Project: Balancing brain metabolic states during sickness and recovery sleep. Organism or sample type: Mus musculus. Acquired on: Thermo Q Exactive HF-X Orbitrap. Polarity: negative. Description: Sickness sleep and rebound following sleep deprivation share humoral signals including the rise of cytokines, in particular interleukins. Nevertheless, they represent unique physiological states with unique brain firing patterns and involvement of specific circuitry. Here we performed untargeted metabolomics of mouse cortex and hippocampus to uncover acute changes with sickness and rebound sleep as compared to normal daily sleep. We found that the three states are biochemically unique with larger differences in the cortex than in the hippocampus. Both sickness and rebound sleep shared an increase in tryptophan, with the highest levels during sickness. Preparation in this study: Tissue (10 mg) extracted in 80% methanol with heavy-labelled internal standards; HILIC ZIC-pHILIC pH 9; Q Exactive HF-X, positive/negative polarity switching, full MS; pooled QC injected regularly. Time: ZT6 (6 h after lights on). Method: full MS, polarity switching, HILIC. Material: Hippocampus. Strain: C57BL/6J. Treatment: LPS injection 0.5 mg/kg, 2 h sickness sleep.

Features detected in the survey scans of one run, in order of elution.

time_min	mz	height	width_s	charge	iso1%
23.68	107.036	2.8e6	5	-	-
23.68	132.057	1.1e6	5	-	-
23.68	121.052	9.4e5	5	-	-
23.68	163.062	6.5e5	5	-	-
23.68	145.052	6.2e5	7	-	-
23.68	148.051	5.4e5	5	-	-
23.68	133.052	5.1e5	5	-	-
23.68	134.036	5.0e5	5	-	-
23.68	136.051	4.8e5	5	-	-
23.68	122.036	4.2e5	5	-	-
23.68	175.062	3.8e5	9	-	-
23.68	118.041	3.7e5	6	-	-
23.68	159.067	3.6e5	5	-	-
23.68	177.078	3.3e5	7	-	-
23.68	150.067	3.0e5	5	-	-
23.68	147.067	3.0e5	6	-	-
23.68	131.036	2.8e5	9	-	-
23.68	108.020	2.8e5	8	-	-
23.72	93.034	4.0e6	10	-	-
23.72	116.928	1.0e6	47	-	-
23.77	121.029	4.4e6	11	-	-
23.77	85.029	7.8e5	24	-	-
23.77	152.035	4.3e5	10	1	11
23.79	87.045	3.7e6	16	-	-
23.79	123.021	3.3e5	14	-	-
23.83	143.108	3.4e6	22	-	-
23.83	73.029	2.7e6	45	-	-
23.89	126.031	6.1e5	84	-	-
23.89	107.036	5.7e5	6	-	-
23.91	96.969	1.9e6	37	-	-
23.91	132.057	3.0e5	10	-	-
23.93	128.035	3.1e6	22	-	-
23.93	174.041	2.7e6	10	-	-
23.93	171.139	1.6e6	46	-	-
23.93	115.040	9.4e5	31	-	-
23.93	85.029	7.8e5	16	-	-
23.93	91.030	2.9e5	8	-	-
23.95	93.034	3.9e6	5	-	-
23.95	166.994	1.2e6	30	-	-
23.96	101.061	4.6e6	27	-	-
